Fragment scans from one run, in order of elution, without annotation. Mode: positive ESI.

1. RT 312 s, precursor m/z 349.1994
95.0808 (13)
139.0747 (15)
151.0698 (13)
163.0241 (23)
163.0856 (21)
173.1182 (20)
177.0930 (15)
181.0847 (15)
203.1364 (16)
225.1338 (19)
249.1591 (16)
261.1743 (16)
263.0476 (15)
286.1555 (16)
289.1670 (20)
289.2097 (16)
295.2513 (20)
299.1232 (15)
301.1006 (14)
303.1774 (17)
311.1917 (16)
313.1967 (25)
327.1565 (19)
331.1299 (21)
333.2133 (20)
347.1398 (16)
347.1868 (25)
349.2003 (100)

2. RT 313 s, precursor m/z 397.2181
93.0693 (9)
97.1032 (7)
126.0293 (6)
127.0310 (6)
132.1132 (8)
157.0822 (8)
164.0809 (7)
165.1226 (7)
167.0960 (7)
173.1295 (9)
207.1271 (7)
223.1606 (9)
235.1321 (6)
247.0535 (6)
262.1797 (6)
269.1909 (7)
291.7847 (7)
305.2436 (6)
321.2406 (10)
335.1877 (7)
341.2303 (7)
347.2263 (11)
379.1997 (9)
379.2267 (8)
395.1730 (8)
395.2091 (9)
395.2465 (11)
397.2172 (100)

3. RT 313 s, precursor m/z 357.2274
83.0448 (14)
105.0329 (39)
121.0279 (12)
125.0668 (16)
137.0545 (15)
137.0760 (15)
159.0843 (10)
163.0758 (100)
173.1182 (11)
175.1114 (13)
177.0455 (16)
177.0886 (11)
179.0715 (93)
181.1220 (16)
189.1127 (16)
221.1616 (12)
223.0313 (12)
283.1035 (14)
297.2375 (14)
311.1850 (11)
323.2503 (12)
335.0471 (12)
339.2312 (16)
339.2796 (15)
341.1644 (18)
343.1407 (11)
355.1739 (14)
355.2755 (23)

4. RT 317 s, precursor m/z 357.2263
99.0761 (4)
105.0361 (6)
109.1010 (6)
110.1076 (5)
121.0241 (4)
125.0909 (4)
127.1051 (4)
157.0906 (7)
162.1364 (4)
163.0776 (23)
167.1059 (4)
175.0990 (13)
179.0707 (22)
181.1251 (6)
201.1456 (4)
207.0824 (3)
213.1155 (4)
237.1586 (4)
239.1594 (4)
256.1898 (5)
261.1550 (3)
269.1520 (5)
311.9913 (4)
319.1887 (3)
323.1153 (4)
355.1286 (5)
355.2809 (8)
357.2256 (100)

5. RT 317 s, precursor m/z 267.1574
96.0900 (8)
107.0527 (7)
108.0880 (6)
111.0296 (6)
125.0999 (7)
134.1100 (7)
137.0757 (4)
185.1231 (6)
187.0075 (4)
189.1671 (9)
195.0663 (5)
195.0961 (5)
207.2297 (1)
249.1104 (8)
249.1503 (7)
250.1562 (6)
250.1910 (6)
265.1833 (15)
267.1580 (100)

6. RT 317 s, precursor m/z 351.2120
99.0245 (10)
124.9222 (10)
163.1082 (22)
165.0922 (15)
175.1302 (11)
179.0993 (10)
181.1505 (14)
189.1051 (21)
195.1291 (12)
197.1177 (12)
205.0923 (22)
211.0885 (12)
221.1184 (20)
253.1804 (11)
259.2050 (11)
260.0654 (9)
276.2117 (11)
287.0965 (10)
289.2231 (11)
291.1898 (10)
293.1603 (12)
293.2064 (12)
332.1938 (16)
333.1948 (9)
334.2405 (10)
339.2249 (12)
349.2015 (100)
349.2715 (16)

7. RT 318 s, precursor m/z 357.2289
107.0929 (8)
121.0328 (17)
123.1132 (7)
127.1100 (11)
133.0743 (9)
157.0825 (6)
161.0937 (7)
163.0733 (89)
170.1203 (6)
175.1007 (20)
177.0375 (8)
179.0685 (39)
183.1010 (7)
191.1500 (8)
195.1450 (6)
197.0872 (7)
213.1142 (12)
239.1259 (10)
245.1494 (7)
259.0750 (6)
267.1141 (7)
279.1502 (8)
299.2408 (7)
338.2347 (7)
339.2178 (8)
355.2522 (13)
355.2910 (22)
357.2253 (100)

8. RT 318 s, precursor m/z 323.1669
79.0480 (32)
95.0441 (33)
101.0655 (27)
131.0854 (32)
133.0608 (27)
133.1093 (27)
137.1096 (29)
147.0827 (38)
165.0923 (22)
169.0604 (25)
175.1532 (26)
176.0828 (22)
179.1067 (25)
180.1080 (23)
221.1166 (25)
225.0279 (23)
233.0401 (27)
248.0908 (31)
250.1971 (25)
260.2050 (22)
281.1182 (35)
304.9979 (42)
317.1663 (23)
320.9864 (25)
321.1024 (100)
321.1606 (67)
321.2091 (71)
321.2601 (25)

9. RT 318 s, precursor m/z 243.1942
93.0459 (4)
99.0816 (24)
111.1195 (20)
115.0774 (18)
121.0913 (15)
125.1024 (15)
128.1156 (23)
133.0076 (17)
135.1194 (14)
141.0911 (24)
147.1201 (9)
169.1187 (6)
179.1492 (40)
179.1761 (21)
189.1377 (13)
189.1590 (11)
197.1849 (22)
199.0518 (21)
207.1697 (19)
221.0769 (17)
225.1984 (13)
226.1783 (16)
243.1947 (100)

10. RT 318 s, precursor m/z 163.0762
105.0330 (33)
106.2434 (4)
163.0778 (100)

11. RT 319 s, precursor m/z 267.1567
85.0663 (6)
147.1207 (5)
150.9615 (2)
155.0460 (8)
191.1048 (4)
195.0934 (4)
197.0722 (5)
205.1608 (7)
208.0605 (6)
231.1427 (4)
233.2202 (4)
239.1576 (5)
249.0317 (6)
249.1414 (8)
249.1776 (9)
251.1939 (4)
265.1249 (1)
265.1567 (8)
265.2481 (5)
267.1549 (100)

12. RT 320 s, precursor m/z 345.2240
95.0902 (8)
105.0360 (15)
106.0349 (14)
109.1048 (9)
137.0252 (5)
139.1129 (6)
163.0420 (11)
163.0736 (100)
164.0821 (17)
170.0983 (6)
183.0793 (6)
187.0971 (7)
189.1100 (24)
201.1089 (14)
219.2100 (6)
222.1073 (8)
261.0733 (6)
261.1226 (7)
287.0951 (5)
305.0129 (6)
307.2688 (13)
323.1826 (6)
325.2067 (25)
325.2779 (6)
327.2121 (5)
343.1666 (14)
343.1955 (6)
343.2336 (12)

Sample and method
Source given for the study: environmental samples
Instrument: maXis
Sample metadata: setting: temperate forest facility; material: soil swab near human cadaver; treatment: cadaver decomposition; method: reverse phase C18, positive ESI, maXis II
Project: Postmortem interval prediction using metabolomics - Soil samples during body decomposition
